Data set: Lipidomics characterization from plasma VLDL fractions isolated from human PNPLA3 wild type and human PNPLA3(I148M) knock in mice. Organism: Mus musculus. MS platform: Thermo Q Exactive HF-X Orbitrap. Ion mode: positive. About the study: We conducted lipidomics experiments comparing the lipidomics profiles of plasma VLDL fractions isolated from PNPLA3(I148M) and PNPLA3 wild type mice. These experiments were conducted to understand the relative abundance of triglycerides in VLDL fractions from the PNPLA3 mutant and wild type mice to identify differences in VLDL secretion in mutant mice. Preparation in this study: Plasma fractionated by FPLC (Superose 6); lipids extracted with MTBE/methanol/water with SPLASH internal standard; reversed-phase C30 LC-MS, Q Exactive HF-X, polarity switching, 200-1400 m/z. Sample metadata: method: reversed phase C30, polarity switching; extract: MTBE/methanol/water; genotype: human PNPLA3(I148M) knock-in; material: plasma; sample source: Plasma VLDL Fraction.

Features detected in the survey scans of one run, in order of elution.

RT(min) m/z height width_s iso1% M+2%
12.33 311.1441 1.5e5 20 - -
12.33 339.2139 1.4e5 88 - -
12.33 258.1561 1.3e5 188 - -
12.34 353.1542 4.0e5 11 - -
12.34 798.7202 3.4e5 18 55 -
12.34 374.3027 3.0e5 11 - -
12.34 517.2564 2.4e5 20 - -
12.34 425.3664 2.3e5 128 - -
12.34 839.7924 2.1e5 19 - -
12.34 337.2344 1.9e5 72 - -
12.34 266.1473 1.7e5 15 - -
12.34 337.1599 1.7e5 14 - -
12.34 323.2189 1.5e5 24 - -
12.34 203.1503 1.5e5 86 - -
12.34 265.1267 1.4e5 11 - -
12.34 725.7236 1.4e5 10 - -
12.34 301.4892 1.4e5 6 - -
12.34 645.4982 1.3e5 41 - -
12.34 512.3011 1.2e5 81 - -
12.36 759.6684 5.0e5 8 - -
12.36 288.2530 3.2e5 21 - -
12.36 224.8550 2.6e5 11 - -
12.36 761.6878 2.6e5 11 - -
12.36 388.8003 2.2e5 9 63 -
12.36 221.1759 1.9e5 22 - -
12.36 455.3774 1.8e5 50 - -
12.36 1021.8521 1.7e5 11 - -
12.36 546.2855 1.5e5 26 - -
12.36 421.3517 1.5e5 31 - -
12.36 240.1083 1.3e5 11 - -
12.36 353.2294 1.2e5 5 - -
12.36 295.2491 1.2e5 13 - -
12.36 478.4811 1.2e5 5 - -
12.36 431.2168 1.2e5 8 - -
12.36 327.2018 1.0e5 20 - -
12.37 275.1233 2.8e5 44 - -
12.37 346.3330 2.3e5 6 - -
12.37 240.1453 1.8e5 256 - -
12.37 875.7565 1.8e5 12 - -
12.37 780.5107 1.7e5 5 - -
12.37 308.2431 1.5e5 54 - -
12.37 550.5389 1.5e5 21 - -
12.37 726.6911 1.5e5 8 - -
12.37 408.3322 1.3e5 25 - -
12.38 709.6919 3.8e5 20 - -
12.38 522.5079 3.0e5 159 - -
12.38 786.6831 2.8e5 12 - -
12.38 277.2385 2.4e5 245 - -
12.38 301.1619 2.1e5 17 - -
12.38 751.6325 2.0e5 16 - -
12.38 311.1826 1.8e5 84 - -
12.38 269.1971 1.7e5 163 - -
12.38 367.1707 1.4e5 5 - -
12.38 227.2117 1.3e5 33 - -
12.38 437.1931 1.3e5 8 - -
12.40 741.5545 2.7e5 3 - -
12.40 785.6874 2.1e5 5 - -
12.40 749.7238 1.8e5 12 - -
12.40 329.1932 1.8e5 60 - -
12.40 437.3605 1.8e5 13 - -
12.40 297.2033 1.6e5 51 - -
12.40 255.2179 1.5e5 309 - -
12.40 290.2337 1.5e5 47 - -
12.40 241.1294 1.4e5 49 - -
12.40 541.4508 1.4e5 50 - -
12.40 216.1456 1.2e5 50 - -
12.41 760.6706 3.9e5 11 - -
12.41 739.5993 3.7e5 10 - -
12.41 786.5254 2.6e5 8 53 -
12.41 224.1501 1.5e5 230 - -
12.41 756.6807 1.5e5 5 - -
12.41 240.1529 1.1e5 47 - -
12.43 251.1865 2.7e5 294 - -
12.43 725.6880 2.4e5 16 - -
12.43 452.3580 1.4e5 25 - -
12.43 390.2975 1.3e5 6 - -
12.43 280.1760 1.3e5 28 - -
12.45 210.1602 1.6e5 40 - -
12.47 732.5524 4.9e5 20 48 -
12.47 740.6007 1.9e5 9 - -
12.47 311.2556 1.4e5 46 - -
12.47 264.1809 1.2e5 7 - -
12.47 270.1559 1.2e5 22 - -
12.47 256.0869 1.2e5 17 - -
12.47 293.2085 1.0e5 5 - -
12.49 287.1465 1.4e5 37 - -
12.49 240.1705 1.4e5 51 - -
12.50 214.1299 2.3e5 348 - -
12.50 425.2871 1.7e5 47 - -
12.50 392.2877 1.1e5 22 - -
12.50 629.5038 9.8e4 5 - -
12.52 330.0312 1.2e5 28 - -
12.56 261.1309 2.5e5 214 - -
12.56 356.2853 1.2e5 13 - -
12.58 239.0801 1.0e5 11 - -
12.58 230.1751 9.6e4 7 - -
12.59 245.1720 1.6e5 42 - -
12.59 287.1826 1.3e5 16 - -
12.59 256.1907 1.2e5 18 - -
12.59 331.0315 1.2e5 16 - -
12.59 329.0290 1.1e5 26 - -
12.59 335.2190 1.1e5 20 - -
12.61 804.5519 4.4e5 10 47 -
12.61 215.0790 2.4e5 66 - -
12.61 269.1719 2.3e5 429 - -
12.61 327.2018 1.0e5 19 - -
12.61 496.3846 1.0e5 21 - -
12.61 328.2847 9.9e4 4 - -
12.62 790.5396 1.1e5 7 - -
12.64 351.3297 1.5e5 295 - -
12.64 313.1167 1.5e5 106 - -
12.64 378.3210 1.2e5 12 - -
12.64 302.2337 1.1e5 12 - -
12.64 776.5732 1.1e5 6 - -
12.64 217.1197 1.0e5 6 - -
12.65 212.1757 1.2e5 18 - -
12.67 279.1574 1.5e5 24 - -
12.67 233.1536 1.2e5 26 - -
12.67 747.5661 1.1e5 9 - -
12.67 337.1605 9.6e4 13 - -
12.68 231.1592 1.4e5 34 - -
12.68 283.1875 1.2e5 42 - -
12.68 381.3403 1.1e5 12 - -
12.68 338.2173 1.1e5 39 - -
12.68 409.3718 1.0e5 7 - -
12.68 219.0857 9.7e4 8 - -
12.70 251.1252 1.1e5 46 - -
12.71 228.1456 1.2e5 25 - -
12.71 225.1960 1.1e5 7 - -
12.74 281.1971 2.8e5 295 - -
12.76 651.5669 2.2e5 25 60 -
12.76 291.2535 1.2e5 20 - -
12.76 258.1561 1.1e5 25 - -
12.77 267.1929 1.2e5 41 - -
12.79 363.3103 1.7e5 218 - -
12.79 289.1620 1.5e5 43 - -
12.79 533.5406 1.2e5 39 - -
12.79 226.0121 1.1e5 7 - -
12.79 201.1234 9.8e4 14 - -
12.80 328.2540 2.7e5 238 - -
12.80 476.3067 1.1e5 5 - -
12.80 656.5258 9.6e4 4 - -
12.82 207.1604 2.2e5 334 - -
12.82 457.2772 1.8e5 46 - -
12.82 257.1721 1.7e5 257 - -
12.82 263.1865 1.3e5 23 - -
12.82 249.1462 1.2e5 11 - -
12.82 758.6737 1.1e5 8 - -
12.82 340.3322 1.1e5 7 - -
12.82 467.4082 9.8e4 10 - -
12.83 220.9346 1.2e5 36 - -
12.83 740.5772 1.1e5 13 - -
12.86 321.2642 1.4e5 16 - -
12.86 344.0470 1.2e5 32 - -
12.86 209.1648 1.2e5 43 - -
12.86 726.6107 1.1e5 14 - -
12.86 775.6949 1.1e5 11 - -
12.87 466.4046 2.2e5 47 - -
12.87 344.1761 1.8e5 133 - -
12.87 252.1447 1.6e5 51 - -
12.87 730.6616 1.4e5 10 - -
12.87 309.1672 1.1e5 25 - -
12.87 364.3052 1.1e5 9 - -
12.87 791.5581 1.0e5 5 - -
12.87 414.2698 1.0e5 6 - -
12.87 277.2019 9.8e4 13 - -
12.89 758.6351 2.0e5 8 - -
12.89 269.1607 1.8e5 144 - -
12.89 706.5940 1.3e5 14 - -
12.89 356.2850 1.1e5 4 - -
12.89 745.6949 1.0e5 25 - -
12.89 764.5391 1.0e5 11 - -
12.89 294.2275 9.8e4 4 - -
12.90 776.5472 3.9e5 21 - -
12.90 721.5074 3.3e5 15 - -
12.90 740.5224 2.6e5 6 - -
12.90 725.5196 2.5e5 12 - -
12.90 819.5540 2.2e5 18 - -
12.90 210.1795 1.6e5 45 - -
12.90 356.9092 1.3e5 42 - -
12.90 567.4920 1.2e5 9 - -
12.92 277.0692 1.4e5 42 - -
12.92 293.1966 1.2e5 4 - -
12.92 229.1047 1.2e5 26 - -
12.92 245.1608 1.1e5 5 - -
12.92 280.0966 9.8e4 10 - -
12.93 249.1707 1.4e5 50 - -
12.93 266.1966 1.3e5 36 - -
12.93 254.1692 1.1e5 11 - -
12.95 736.5069 4.2e5 18 48 -
12.95 701.4100 3.1e5 19 - -
12.95 792.5428 2.8e5 18 63 -
12.95 838.5948 2.7e5 18 - -
12.95 733.5073 2.6e5 16 - -
12.95 777.5516 2.4e5 11 69 -
12.95 722.5284 2.4e5 18 - -
12.95 227.1870 2.2e5 283 - -
12.95 700.6401 1.7e5 23 - -
12.95 820.5574 1.7e5 9 - -
12.95 237.1340 1.6e5 52 - -
12.95 280.1759 1.3e5 12 - -
12.95 392.2877 1.2e5 16 - -
12.95 408.3322 1.2e5 12 - -
12.95 287.1824 1.1e5 8 - -
12.95 242.1611 1.0e5 9 - -
12.95 214.0499 1.0e5 19 - -
12.95 747.5634 9.7e4 17 - -
12.96 749.5234 3.1e5 23 40 -
12.96 834.5728 1.6e5 17 - -
12.96 313.1980 1.5e5 230 - -
12.96 765.5388 1.3e5 19 - -
12.98 766.5395 2.1e5 10 - -
12.98 201.1597 1.4e5 42 - -
12.98 279.1573 1.3e5 5 - -
12.98 381.3405 1.2e5 7 - -
12.98 421.3519 1.0e5 12 - -
12.99 708.5116 2.8e5 19 59 -
12.99 699.6401 1.8e5 17 - -
12.99 476.3070 1.2e5 10 - -
12.99 321.2037 1.2e5 36 - -
12.99 702.4140 1.2e5 11 - -
12.99 228.1168 1.1e5 40 - -
13.01 833.5698 3.3e5 20 - -
13.01 666.4636 1.9e5 18 - -
13.01 683.4902 1.6e5 15 - -
13.01 722.5014 1.4e5 13 - -
13.02 294.9388 1.3e5 9 - -
13.02 226.0991 1.2e5 26 - -
13.02 452.3580 1.1e5 12 - -
13.06 265.2022 1.4e5 91 - -
13.06 535.5026 1.3e5 11 - -
13.08 231.1200 1.3e5 41 - -
13.08 251.2230 1.3e5 34 - -
13.11 323.2188 1.6e5 43 - -
13.11 330.0312 1.1e5 12 - -
13.11 233.1538 1.1e5 9 - -
13.11 365.1922 9.8e4 7 - -
13.12 638.6082 1.9e5 4 - -
13.12 232.1122 1.8e5 187 - -
13.12 721.6215 1.7e5 15 - -
13.12 309.2033 1.6e5 50 - -
13.12 385.2924 1.5e5 27 - -
13.12 323.1455 1.3e5 12 - -
13.14 820.5900 2.1e5 9 - -
13.14 283.2128 1.4e5 48 - -
13.14 255.1449 1.4e5 43 - -
13.14 235.1914 1.3e5 12 - -
13.15 235.1551 1.9e5 158 - -
13.15 408.3320 1.2e5 8 - -
13.15 294.2277 1.1e5 11 - -
13.17 243.1089 2.3e5 191 - -
13.17 814.7165 2.2e5 3 - -
13.17 859.7601 1.9e5 6 - -
13.17 512.3012 1.7e5 36 - -
13.17 327.1776 1.7e5 13 - -
13.17 244.1404 1.6e5 15 - -
13.17 353.2296 1.1e5 10 - -
13.17 255.0749 1.1e5 13 - -
13.18 772.5854 4.9e5 10 117 -
13.18 725.6888 2.6e5 15 - -
13.18 716.5214 2.4e5 6 - -
13.18 293.1720 1.6e5 10 - -
13.18 309.1305 1.4e5 239 - -
13.20 797.6495 4.0e5 7 62 -
13.20 242.0348 3.1e5 10 - -
13.20 1140.9054 2.5e5 6 - -
13.20 875.7569 2.0e5 13 - -
13.20 731.6664 1.9e5 9 - -
13.20 679.6356 1.6e5 73 - -
13.20 282.1173 1.2e5 11 - -
13.21 753.9876 3.6e5 9 56 -
13.21 454.3132 3.1e5 7 53 -
13.21 1152.4002 2.9e5 4 - -
13.21 891.6526 2.5e5 6 - -
13.21 341.1933 2.3e5 309 - -
13.21 265.0906 1.9e5 32 - -
13.21 301.4884 1.5e5 8 - -
13.21 313.1617 1.4e5 31 - -
13.22 224.8553 3.8e5 9 - -
13.22 396.2836 3.3e5 8 - -
13.22 753.2203 3.3e5 5 - -
13.22 761.6842 2.6e5 9 - -
13.22 1021.8521 2.3e5 8 - -
13.22 807.0846 2.0e5 7 - -
13.22 313.1982 2.0e5 431 - -
13.22 416.7971 1.7e5 10 - -
13.22 752.8575 1.6e5 4 - -
13.22 270.1557 1.3e5 16 - -
13.24 730.6653 3.5e5 13 - -
13.24 904.5906 2.8e5 7 - -
13.24 745.6928 2.6e5 9 - -
13.24 785.6855 2.1e5 13 - -
13.24 260.1353 1.9e5 33 - -
13.24 268.1021 1.7e5 82 - -
13.25 279.1064 1.9e5 23 - -
13.25 719.6497 1.8e5 5 - -
13.25 665.5986 1.5e5 25 - -
13.27 743.6771 2.6e5 18 - -
13.27 911.5728 2.0e5 12 - -
13.27 717.6145 2.0e5 13 - -
13.27 240.1453 1.8e5 77 - -
13.27 345.1884 1.7e5 151 - -
13.27 214.1802 1.6e5 71 - -
13.27 339.0512 1.5e5 11 - -
13.27 550.5394 1.4e5 173 - -
13.28 759.6721 3.9e5 15 - -
13.28 735.6379 2.3e5 13 - -
13.28 814.7163 2.1e5 13 71 -
13.28 227.1005 1.8e5 81 - -
13.28 343.1540 1.7e5 320 - -
13.28 732.5475 1.7e5 231 - -
13.28 281.1722 1.5e5 190 - -
13.28 452.3579 1.5e5 8 - -
13.30 786.6829 3.0e5 17 - -
13.30 792.5886 2.3e5 10 - -
13.30 659.5140 2.0e5 81 - -
13.30 798.7216 1.6e5 6 - -
13.30 859.7611 1.5e5 16 - -
13.30 295.2492 1.3e5 15 - -
13.30 353.1933 1.3e5 10 - -
13.30 776.5563 1.1e5 5 - -
13.31 713.6556 2.4e5 12 60 -
13.31 210.1602 1.9e5 414 - -
13.31 244.1405 1.6e5 281 - -
13.31 275.2774 1.4e5 61 - -
13.31 203.1503 1.3e5 21 - -
13.31 239.1044 1.2e5 6 - -
13.33 786.5913 4.2e5 12 - -
13.33 739.5730 3.8e5 20 49 -
13.33 760.6694 2.9e5 13 53 -
13.33 770.6906 2.6e5 18 - -
13.33 706.5949 1.6e5 9 - -
13.33 747.5674 1.6e5 11 - -
13.33 337.2344 1.5e5 74 - -
13.33 585.4773 1.4e5 106 - -
13.33 409.2549 1.4e5 11 - -
13.33 333.2397 1.3e5 64 - -
13.33 335.2191 1.3e5 22 - -
13.33 337.1981 1.1e5 8 - -
13.34 810.5987 3.7e5 18 46 -
13.34 496.3849 1.3e5 4 - -
13.34 287.1467 1.3e5 4 - -
13.34 330.0315 1.1e5 5 - -
13.34 271.1765 1.1e5 14 - -
13.34 567.4923 1.1e5 20 - -
13.34 217.1199 1.0e5 19 - -
13.36 226.0121 1.3e5 5 - -
13.36 293.1719 1.2e5 11 - -
13.36 710.6165 1.0e5 7 - -
13.36 219.0860 9.8e4 13 - -
13.37 246.2428 1.3e5 75 - -
13.37 270.1559 1.2e5 7 - -
13.37 215.1754 1.1e5 34 - -
13.37 370.3316 1.1e5 6 - -
13.37 365.1924 9.9e4 6 - -
13.39 207.0854 1.6e5 72 - -
13.39 204.1595 1.5e5 128 - -
13.39 536.6136 1.5e5 7 - -
13.40 338.1079 1.8e5 267 - -
13.40 323.1454 1.5e5 66 - -
13.40 343.2241 1.2e5 14 - -
13.42 773.5894 1.5e5 6 - -
13.42 335.2554 1.1e5 10 - -
13.42 264.1811 1.0e5 9 - -
13.42 311.1449 9.7e4 5 - -
13.43 682.5413 4.1e5 7 42 -
13.43 766.5751 2.0e5 11 - -
13.43 541.4510 1.4e5 259 - -
13.43 253.1773 1.1e5 11 - -
13.45 476.3068 1.2e5 21 - -
13.45 208.1332 1.1e5 24 - -
13.46 262.1131 1.8e5 350 - -
13.46 295.2128 1.4e5 59 - -
13.46 392.2879 1.2e5 82 - -
13.48 266.1966 1.2e5 47 - -
13.48 330.0313 1.1e5 29 - -
13.49 235.1916 1.1e5 38 - -
13.49 238.1660 9.9e4 14 - -
13.49 241.0955 9.9e4 6 - -
13.51 796.5852 3.0e5 12 63 -
13.51 733.5486 2.3e5 9 54 -
13.52 668.6181 2.2e5 15 - -
13.52 201.1598 1.3e5 75 - -
13.52 629.5034 1.1e5 48 - -
13.52 212.1757 1.1e5 4 - -
13.52 390.2978 1.0e5 8 - -
13.54 568.5669 1.0e5 4 - -
13.55 710.5607 2.5e5 8 - -
13.55 703.5404 1.4e5 219 - -
13.57 209.1649 1.3e5 65 - -
13.57 378.3213 1.1e5 6 - -
13.58 216.1457 1.1e5 14 - -
13.58 344.0471 1.0e5 13 - -
13.60 219.0859 1.1e5 18 - -
13.60 266.1385 1.0e5 18 - -
13.60 263.1866 9.6e4 13 - -
13.61 240.1706 1.4e5 46 - -
13.61 271.1765 1.4e5 15 - -
13.61 405.1256 1.2e5 38 - -
13.61 266.1475 1.1e5 28 - -
